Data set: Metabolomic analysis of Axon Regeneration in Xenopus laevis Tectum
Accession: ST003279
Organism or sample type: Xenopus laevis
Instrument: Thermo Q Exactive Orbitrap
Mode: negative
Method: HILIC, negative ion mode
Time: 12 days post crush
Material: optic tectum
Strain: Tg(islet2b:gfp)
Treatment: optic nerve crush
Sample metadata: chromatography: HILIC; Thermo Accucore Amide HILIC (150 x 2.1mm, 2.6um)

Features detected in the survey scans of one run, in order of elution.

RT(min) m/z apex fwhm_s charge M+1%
3.03 258.8191 4.9e3 10 - -
3.03 257.0466 4.7e3 9 - -
3.03 190.0538 4.4e3 8 - -
3.05 312.9730 6.0e3 85 - -
3.05 172.0806 5.5e3 9 - -
3.07 212.9788 1.0e5 8 - -
3.07 84.9499 9.3e4 6 - -
3.07 82.9706 8.0e4 30 - -
3.07 194.9881 2.7e4 6 - -
3.07 105.0182 1.4e4 6 - -
3.07 110.9989 1.3e4 6 - -
3.07 105.9593 1.0e4 13 - -
3.07 298.9431 8.5e3 13 - -
3.07 382.1636 8.4e3 10 - -
3.07 102.9556 7.5e3 10 - -
3.07 130.9556 7.2e3 13 - -
3.07 368.0842 6.0e3 9 - -
3.07 346.1869 5.9e3 9 - -
3.07 173.0042 5.2e3 10 - -
3.07 218.0877 4.7e3 18 - -
3.08 164.8354 1.1e5 3 - -
3.08 135.0303 8.5e4 3 - -
3.08 190.9279 5.7e4 4 - -
3.08 187.8605 4.9e4 4 - -
3.08 180.9725 3.8e4 7 - -
3.08 248.9606 3.2e4 4 - -
3.08 209.8334 3.0e4 7 - -
3.08 181.0361 2.7e4 10 - -
3.08 259.8164 2.2e4 10 - -
3.08 129.9748 2.1e4 6 - -
3.08 219.8552 1.8e4 6 - -
3.08 171.0072 1.7e4 9 - -
3.08 221.8522 1.5e4 7 - -
3.08 316.9481 1.3e4 12 - -
3.08 264.9348 9.4e3 7 - -
3.08 177.8441 7.3e3 7 - -
3.08 231.0709 7.1e3 10 - -
3.08 384.9359 7.1e3 9 - -
3.08 126.8800 6.6e3 12 - -
3.08 128.9319 6.4e3 28 - -
3.08 223.8493 5.4e3 14 - -
3.08 131.0353 4.5e3 12 - -
3.17 134.0462 1.1e4 5 - -
3.19 113.9878 6.3e4 8 - -
3.19 107.9927 4.5e4 6 - -
3.19 180.9724 3.7e4 4 - -
3.19 172.0832 3.4e4 12 - -
3.19 137.0082 3.2e4 3 - -
3.19 105.0181 2.8e4 5 - -
3.19 197.0311 2.4e4 4 - -
3.19 170.8701 2.0e4 4 - -
3.19 129.9748 1.9e4 4 - -
3.19 118.0135 1.3e4 4 - -
3.19 172.8671 1.2e4 4 - -
3.19 196.9465 1.0e4 4 - -
3.19 102.9556 9.7e3 5 - -
3.19 249.9421 8.2e3 4 - -
3.19 126.9212 6.4e3 5 - -
3.19 296.9566 5.1e3 5 - -
3.20 172.0903 2.3e4 12 - -
3.22 172.1091 5.8e3 6 - -
3.26 185.0216 9.9e3 25 - -
3.27 128.9585 2.6e4 4 - -
3.27 103.0025 5.5e3 14 - -
3.33 134.0462 1.5e4 10 - -
3.33 138.8591 9.3e3 10 - -
3.33 776.5457 5.0e3 8 1 67
3.34 190.9279 7.4e4 4 - -
3.34 173.0844 7.3e4 14 - -
3.34 193.8150 5.8e4 9 - -
3.34 186.0014 4.7e4 6 1 6
3.34 231.9315 3.9e4 4 - -
3.34 180.9725 3.5e4 5 - -
3.34 234.9875 3.1e4 5 - -
3.34 156.0558 2.6e4 10 - -
3.34 214.0214 2.5e4 4 - -
3.34 144.9909 2.4e4 5 - -
3.34 248.9605 2.4e4 4 - -
3.34 135.9700 2.0e4 9 - -
3.34 187.1064 2.0e4 15 - -
3.34 189.9310 1.9e4 4 - -
3.34 139.0010 1.7e4 12 - -
3.34 146.9377 1.6e4 4 - -
3.34 265.0192 1.6e4 9 - -
3.34 137.0082 1.5e4 5 - -
3.34 187.0023 1.2e4 5 - -
3.34 236.9846 1.1e4 6 - -
3.34 316.9480 1.1e4 4 - -
3.34 195.0505 8.4e3 4 - -
3.34 196.9465 7.5e3 5 - -
3.34 115.0026 6.9e3 5 - -
3.34 232.9318 5.8e3 5 - -
3.34 152.0223 5.5e3 6 - -
3.34 384.9358 5.0e3 4 - -
3.38 105.0182 2.4e4 7 - -
3.38 102.9557 6.6e3 5 - -
3.40 128.9584 1.3e4 6 - -
3.41 173.0844 4.6e4 4 - -
3.45 190.9279 8.0e4 5 - -
3.45 187.8604 4.2e4 5 - -
3.45 156.0559 2.3e4 8 - -
3.47 193.8151 6.7e4 7 - -
3.47 112.9823 1.6e4 13 - -
3.47 158.8459 1.4e4 13 - -
3.47 224.9825 1.3e4 4 - -
3.47 148.9517 9.3e3 4 - -
3.50 82.9706 6.0e4 12 - -
3.54 257.8194 7.7e4 5 - -
3.54 128.9586 4.4e4 15 - -
3.54 138.8592 2.9e4 4 - -
3.54 134.0462 2.1e4 9 - -
3.54 157.8712 1.7e4 4 - -
3.54 172.1103 1.6e4 5 - -
3.54 182.9880 1.4e4 10 - -
3.54 195.8050 1.3e4 6 - -
3.54 172.0785 1.0e4 5 - -
3.54 164.0040 1.0e4 7 - -
3.54 238.0930 8.3e3 10 - -
3.54 172.1004 7.7e3 15 - -
3.54 257.0468 7.5e3 13 - -
3.54 256.8221 7.2e3 5 - -
3.54 804.5776 6.7e3 4 - -
3.54 286.0887 6.4e3 12 - -
3.54 236.0805 6.0e3 7 - -
3.54 172.0737 5.8e3 12 - -
3.54 131.9893 5.6e3 14 - -
3.54 276.0992 5.0e3 7 - -
3.54 112.9966 4.9e3 15 - -
3.54 265.8511 4.8e3 14 - -
3.54 172.1487 4.7e3 6 - -
3.55 186.0014 7.0e4 4 - -
3.55 218.0875 8.1e3 14 - -
3.57 189.8576 7.5e4 4 - -
3.57 189.9310 2.1e4 6 - -
3.57 258.9161 6.5e3 9 - -
3.57 128.8771 6.2e3 12 - -
3.57 180.8117 5.9e3 12 - -
3.57 197.8893 4.4e3 12 - -
3.61 257.8194 1.1e5 4 - -
3.61 255.8222 1.0e5 9 - -
3.61 391.1893 1.0e5 8 1 21
3.61 186.0014 9.4e4 4 1 7
3.61 128.9586 7.6e4 5 - -
3.61 232.1090 7.2e4 8 1 10
3.61 165.0004 6.9e4 9 - -
3.61 328.1282 6.6e4 8 - -
3.61 68.9944 6.4e4 14 - -
3.61 156.0559 6.2e4 6 1 8
3.61 180.8990 6.1e4 7 1 8
3.61 260.1407 5.8e4 9 1 10
3.61 345.1836 5.8e4 5 1 16
3.61 246.1249 5.6e4 8 1 20
3.61 158.8459 5.3e4 9 - -
3.61 170.8702 4.8e4 8 - -
3.61 91.0008 4.7e4 7 - -
3.61 180.9725 4.7e4 8 - -
3.61 300.0970 4.1e4 9 1 14
3.61 135.9700 4.0e4 10 - -
3.61 231.9316 4.0e4 8 - -
3.61 172.8672 3.8e4 7 - -
3.61 386.0750 3.6e4 10 1 20
3.61 203.7987 3.5e4 10 - -
3.61 259.8164 3.4e4 10 - -
3.61 209.8334 3.0e4 6 - -
3.61 139.0010 2.9e4 9 - -
3.61 146.9378 2.9e4 9 - -
3.61 248.9606 2.8e4 8 - -
3.61 336.0781 2.8e4 12 1 11
3.61 219.0905 2.6e4 8 - -
3.61 155.9697 2.3e4 9 - -
3.61 157.8703 2.2e4 6 - -
3.61 195.8053 2.2e4 4 - -
3.61 129.9748 2.1e4 9 - -
3.61 287.0783 2.1e4 8 1 13
3.61 293.0895 2.0e4 8 - -
3.61 197.8120 2.0e4 6 - -
3.61 316.9481 1.9e4 5 - -
3.61 197.8025 1.9e4 5 - -
3.61 305.9635 1.7e4 7 - -
3.61 159.8686 1.7e4 5 - -
3.61 135.0748 1.6e4 5 - -
3.61 245.9474 1.6e4 9 - -
3.61 277.1308 1.5e4 10 - -
3.61 321.1030 1.4e4 9 - -
3.61 249.0994 1.4e4 5 - -
3.61 136.9088 1.4e4 10 - -
3.61 382.1638 1.4e4 10 - -
3.61 197.0313 1.4e4 7 - -
3.61 153.9913 1.3e4 17 - -
3.61 199.7992 1.3e4 8 - -
3.61 179.9022 1.2e4 8 - -
3.61 187.0023 1.2e4 7 - -
3.61 213.8025 1.2e4 8 - -
3.61 114.0163 1.2e4 8 - -
3.61 218.8170 1.1e4 9 - -
3.61 90.9934 1.1e4 5 - -
3.61 202.8021 1.0e4 10 - -
3.61 90.9991 9.7e3 6 - -
3.61 179.8409 9.7e3 4 - -
3.61 152.0287 9.7e3 9 - -
3.61 126.8800 9.2e3 17 - -
3.61 300.0315 9.2e3 9 - -
3.61 315.1160 8.9e3 7 - -
3.61 273.8275 8.4e3 7 - -
3.61 91.0114 8.4e3 9 - -
3.61 264.9347 8.3e3 12 - -
3.61 121.0033 8.3e3 10 - -
3.61 433.2361 8.2e3 5 - -
3.61 192.0508 8.1e3 10 - -
3.61 115.0026 7.8e3 9 - -
3.61 423.2075 7.7e3 6 - -
3.61 252.0143 7.6e3 8 - -
3.61 230.0072 7.5e3 8 - -
3.61 419.2207 7.3e3 8 - -
3.61 171.8703 7.1e3 9 - -
3.61 119.9928 6.9e3 12 - -
3.61 90.9920 6.8e3 5 - -
3.61 275.8243 6.8e3 7 - -
3.61 332.9223 6.6e3 9 - -
3.61 302.0285 6.5e3 5 - -
3.61 117.0196 6.5e3 8 - -
3.61 231.0709 6.3e3 10 - -
3.61 309.9586 6.3e3 8 - -
3.61 253.8269 6.3e3 13 - -
3.61 171.0071 6.2e3 10 - -
3.61 238.8582 6.2e3 8 - -
3.61 211.8056 6.0e3 7 - -
3.61 204.7913 6.0e3 7 - -
3.61 227.1300 5.9e3 7 - -
3.61 197.7994 5.7e3 14 - -
3.61 272.0624 5.7e3 9 - -
3.61 384.9358 5.6e3 9 - -
3.61 163.8462 5.5e3 8 - -
3.61 119.9459 5.3e3 9 - -
3.61 268.0764 5.3e3 8 - -
3.61 227.7936 5.2e3 9 - -
3.61 518.0746 5.2e3 10 - -
3.61 131.0352 5.1e3 10 - -
3.61 104.9527 4.9e3 8 - -
3.61 138.9059 4.6e3 9 - -
3.61 194.9148 4.5e3 15 - -
3.61 126.9212 4.4e3 9 - -
3.61 111.0189 4.4e3 7 - -
3.62 136.8610 1.1e5 8 - -
3.62 189.8575 1.0e5 5 - -
3.62 207.8364 9.8e4 6 - -
3.62 205.8393 8.8e4 9 - -
3.62 198.8080 8.7e4 10 1 9
3.62 196.8109 6.8e4 12 - -
3.62 93.0067 6.5e4 9 - -
3.62 221.8003 4.3e4 6 - -
3.62 223.7985 3.6e4 6 1 26
3.62 157.8717 3.4e4 6 - -
3.62 178.8149 3.3e4 8 - -
3.62 144.9909 3.1e4 15 - -
3.62 241.7578 2.8e4 9 - -
3.62 176.8167 2.7e4 8 - -
3.62 298.0966 2.6e4 6 - -
3.62 197.8026 2.6e4 10 - -
3.62 235.9260 1.9e4 6 - -
3.62 239.7603 1.9e4 9 - -
3.62 137.0082 1.8e4 6 - -
3.62 118.0135 1.8e4 6 - -
3.62 191.8546 1.7e4 9 - -
3.62 284.0811 1.6e4 9 - -
3.62 125.8981 1.5e4 8 - -
3.62 164.0040 1.5e4 5 - -
3.62 307.9612 1.4e4 6 - -
3.62 224.8267 1.3e4 8 - -
3.62 110.9989 1.3e4 10 - -
3.62 220.8140 1.2e4 8 - -
3.62 204.9437 1.2e4 9 - -
3.62 222.8296 1.1e4 9 - -
3.62 177.8441 1.0e4 10 - -
3.62 142.8957 1.0e4 8 - -
3.62 263.1152 9.8e3 12 - -
3.62 188.9326 8.9e3 10 - -
3.62 422.2305 8.2e3 10 - -
3.62 105.9593 8.1e3 15 - -
3.62 318.0874 7.5e3 12 - -
3.62 138.0046 7.4e3 9 - -
3.62 157.9668 5.9e3 10 - -
3.62 107.9846 5.8e3 7 - -
3.62 203.8440 5.4e3 12 - -
3.62 226.8237 5.0e3 10 - -
3.62 206.7889 4.7e3 7 - -
3.64 107.9927 3.8e4 10 - -
3.64 135.9700 3.4e4 3 - -
3.64 243.7553 2.4e4 9 - -
3.64 194.9881 2.3e4 30 - -
3.64 219.8551 2.2e4 8 - -
3.64 197.8129 1.9e4 5 - -
3.64 221.8522 1.8e4 6 - -
3.64 102.9556 1.4e4 6 - -
3.64 94.9796 1.0e4 5 - -
3.64 249.9420 7.9e3 17 - -
3.64 223.8493 7.2e3 13 - -
3.64 161.8491 6.8e3 8 - -
3.64 245.7524 5.5e3 13 - -
3.64 103.0025 5.0e3 15 - -
3.64 135.0290 4.8e3 9 - -
3.66 178.9766 9.9e4 4 - -
3.66 352.0729 3.3e4 4 - -
3.66 224.9825 1.0e4 6 - -
3.66 248.9733 4.5e3 15 - -
3.75 186.0014 7.5e4 7 - -
3.75 225.7955 2.7e4 7 - -
3.75 287.0783 1.3e4 10 - -
3.75 191.8546 1.2e4 6 - -
3.75 135.0038 7.6e3 6 - -
3.75 288.0880 7.2e3 12 - -
3.75 199.7992 6.3e3 7 - -
3.76 68.9944 5.7e4 8 - -
3.76 172.0827 2.4e4 12 - -
3.76 180.8130 5.3e3 22 - -
3.78 190.9279 9.2e4 17 - -
3.78 157.8717 3.1e4 7 - -
3.78 316.9482 9.8e3 5 - -
3.78 129.9748 8.7e3 6 - -
3.78 196.9465 5.7e3 4 - -
3.80 193.8151 1.2e5 15 - -
3.80 136.8610 9.1e4 10 - -
3.80 155.8733 8.5e4 9 - -
3.80 128.9586 5.3e4 5 - -
3.80 107.9927 5.3e4 4 - -
3.80 156.0559 3.8e4 6 - -
3.80 135.9700 3.1e4 9 - -
3.80 180.9725 2.7e4 6 - -
3.80 231.9315 2.4e4 10 - -
3.80 206.0125 2.2e4 10 - -
3.80 209.8334 1.9e4 6 - -
3.80 248.9606 1.6e4 5 - -
3.80 221.8522 1.6e4 4 - -
3.80 293.0895 1.5e4 9 - -
3.80 219.8552 1.4e4 6 - -
3.80 134.0462 1.3e4 6 - -
3.80 392.1927 1.3e4 12 - -
3.80 220.1000 1.2e4 7 - -
3.80 245.9473 9.2e3 10 - -
3.80 329.1317 9.1e3 6 - -
3.80 267.9531 7.7e3 18 - -
3.80 87.7130 6.8e3 6 - -
3.80 214.0215 6.3e3 10 - -
3.80 227.7936 6.0e3 8 - -
3.80 144.8940 5.4e3 9 - -
3.80 87.0075 5.3e3 6 - -
3.80 408.1794 5.1e3 7 - -
3.80 172.9405 4.8e3 8 - -
3.80 179.8411 4.4e3 7 - -
3.80 170.0231 4.4e3 5 - -
3.82 500.2788 1.8e4 25 - -
3.83 612.3313 8.6e3 8 - -
3.83 98.9056 4.4e3 10 - -
3.85 82.9706 1.1e5 21 - -
3.85 498.2631 1.0e4 13 - -
3.87 524.2787 3.8e4 27 1 32
3.87 107.9927 2.4e4 4 - -
3.87 173.0937 1.4e4 18 - -
3.87 261.1441 8.3e3 10 - -
3.87 177.8440 6.9e3 10 - -
3.87 332.1232 6.4e3 14 - -
3.87 84.0078 5.1e3 14 - -
3.87 173.1077 4.6e3 17 - -
3.96 187.8604 6.7e4 4 - -
3.96 107.9927 5.2e4 4 - -
3.96 135.9700 3.0e4 5 - -
3.96 219.8550 2.3e4 4 - -
3.96 180.9724 2.3e4 3 - -
3.96 259.0500 2.1e4 4 - -
3.96 221.8521 2.1e4 4 - -
3.96 102.9556 1.9e4 4 - -
3.96 307.9609 1.8e4 4 - -
3.96 130.9556 1.5e4 4 - -
3.96 248.9605 1.2e4 5 - -
3.96 105.9592 1.0e4 13 - -
3.96 218.0878 9.7e3 17 - -
3.96 87.0075 6.4e3 4 - -
3.96 190.0035 4.9e3 6 - -
3.96 303.0504 4.8e3 3 - -
3.96 384.1607 4.5e3 9 - -
3.97 538.3156 1.3e4 28 1 30
3.99 112.9826 1.9e4 17 - -
4.06 84.9500 1.1e5 12 - -
4.06 186.0015 1.1e5 4 1 5
4.06 148.0066 1.1e5 4 - -
4.06 138.8593 1.1e5 4 - -
4.06 156.0560 8.9e4 4 - -
4.06 189.9312 8.0e4 4 - -
4.06 221.8004 7.4e4 4 - -
4.06 180.8992 7.2e4 4 - -
4.06 223.7986 7.0e4 4 1 14
4.06 200.8051 6.5e4 5 - -
4.06 128.9587 6.3e4 4 - -
4.06 125.8993 5.9e4 4 1 9
4.06 172.8673 5.6e4 4 - -
4.06 157.8717 5.6e4 4 - -
4.06 345.1840 5.3e4 4 - -
4.06 391.1896 5.2e4 4 - -
4.06 328.1284 4.8e4 4 - -
4.06 135.9702 4.8e4 4 - -
